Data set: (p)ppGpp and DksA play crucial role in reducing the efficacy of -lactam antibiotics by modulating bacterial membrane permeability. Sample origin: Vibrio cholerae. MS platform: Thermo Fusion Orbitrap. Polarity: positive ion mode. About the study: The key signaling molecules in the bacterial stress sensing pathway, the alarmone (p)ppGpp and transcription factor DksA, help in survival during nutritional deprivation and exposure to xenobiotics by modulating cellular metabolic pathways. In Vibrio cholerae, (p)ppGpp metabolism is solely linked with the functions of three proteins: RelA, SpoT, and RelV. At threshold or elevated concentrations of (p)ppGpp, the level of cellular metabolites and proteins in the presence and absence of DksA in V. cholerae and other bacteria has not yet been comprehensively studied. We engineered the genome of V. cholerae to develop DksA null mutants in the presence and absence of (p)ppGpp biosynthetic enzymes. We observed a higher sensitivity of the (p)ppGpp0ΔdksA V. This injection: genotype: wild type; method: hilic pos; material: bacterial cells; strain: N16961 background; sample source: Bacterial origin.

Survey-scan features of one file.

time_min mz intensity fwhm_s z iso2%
5.48 320.717 4.9e4 36 - -
5.48 394.649 3.8e4 34 - -
5.48 396.647 3.0e4 36 - -
5.48 412.621 2.8e4 34 - -
5.48 517.143 2.7e4 9 - -
5.48 74.024 2.5e4 7 - -
5.48 484.556 2.5e4 20 - -
5.48 297.159 2.2e4 7 - -
5.48 118.123 2.1e4 44 - -
5.48 223.972 1.9e4 14 - -
5.48 544.512 1.8e4 18 - -
5.48 454.605 1.6e4 30 - -
5.48 452.607 1.5e4 18 - -
5.48 297.941 1.4e4 7 - -
5.48 560.486 1.3e4 30 - -
5.48 558.488 1.1e4 30 - -
5.48 188.165 1.1e4 7 - -
5.48 620.441 1.1e4 12 - -
5.48 530.535 1.0e4 16 - -
5.48 694.374 1.0e4 12 - -
5.48 281.931 1.0e4 7 - -
5.48 421.668 9.0e3 12 - -
5.48 602.471 8.7e3 14 - -
5.48 634.418 8.5e3 12 - -
5.48 271.806 7.8e3 32 - -
5.48 376.678 7.5e3 14 - -
5.48 525.281 7.1e3 14 - -
5.48 497.598 6.9e3 11 - -
5.50 193.998 6.6e4 11 - -
5.50 338.688 4.8e4 36 - -
5.50 198.087 4.4e4 7 - -
5.50 468.582 3.4e4 20 - -
5.50 178.024 1.8e4 7 - -
5.50 363.710 1.4e4 34 - -
5.50 546.509 1.4e4 18 - -
5.50 528.538 1.3e4 30 - -
5.50 304.743 1.3e4 32 - -
5.50 482.559 1.2e4 32 - -
5.50 618.444 1.1e4 30 - -
5.50 562.483 9.5e3 28 - -
5.50 474.574 8.7e3 14 - -
5.50 101.107 7.0e3 25 - -
5.50 205.086 6.7e3 87 - -
5.53 284.954 5.7e4 5 - -
5.53 246.998 5.0e4 7 - -
5.53 448.793 2.6e4 7 - -
5.53 202.144 1.9e4 9 - -
5.53 219.027 1.5e4 11 - -
5.53 128.082 1.3e4 16 - -
5.53 279.039 1.2e4 11 - -
5.53 366.892 9.4e3 9 - -
5.53 328.927 7.4e3 7 - -
5.53 692.377 7.4e3 11 - -
5.53 273.110 7.0e3 16 - -
5.56 300.928 8.7e4 7 - -
5.56 374.860 5.4e4 7 - -
5.56 215.139 5.0e4 9 - -
5.56 272.247 4.4e4 7 - -
5.56 336.904 3.0e4 7 - -
5.56 244.166 2.8e4 7 - -
5.56 144.102 2.8e4 11 - -
5.56 250.180 2.7e4 7 - -
5.56 186.112 2.5e4 11 - -
5.56 165.055 2.5e4 7 - -
5.56 136.076 2.5e4 11 - -
5.56 268.166 2.4e4 7 - -
5.56 432.819 2.3e4 7 - -
5.56 203.022 1.4e4 9 - -
5.56 148.039 1.3e4 7 - -
5.56 170.129 1.0e4 71 - -
5.56 256.982 9.7e3 9 - -
5.56 345.739 8.9e3 32 - -
5.56 259.213 8.9e3 11 - -
5.56 302.746 8.7e3 28 - -
5.56 156.150 8.6e3 41 - -
5.56 456.603 8.6e3 14 - -
5.56 185.021 8.0e3 28 - -
5.56 179.064 6.4e3 27 - -
5.56 282.279 6.2e3 28 - -
5.59 174.160 7.2e4 69 1 -
5.59 146.165 6.9e4 39 - -
5.59 186.828 4.5e4 37 - -
5.59 318.720 3.8e4 36 - -
5.59 322.714 3.3e4 36 - -
5.59 542.514 1.6e4 32 - -
5.59 166.052 1.3e4 44 - -
5.59 172.851 1.3e4 16 - -
5.59 125.107 1.2e4 99 - -
5.59 127.098 1.1e4 37 - -
5.59 526.540 1.0e4 12 - -
5.59 195.123 8.9e3 48 - -
5.59 209.176 8.4e3 52 - -
5.59 297.169 7.5e3 25 - -
5.59 145.134 6.5e3 25 - -
5.62 263.070 8.9e4 7 - -
5.62 344.266 8.0e4 62 - -
5.62 99.092 7.3e4 9 - -
5.62 285.014 6.2e4 7 - -
5.62 329.164 6.0e4 9 - -
5.62 322.970 5.9e4 7 - -
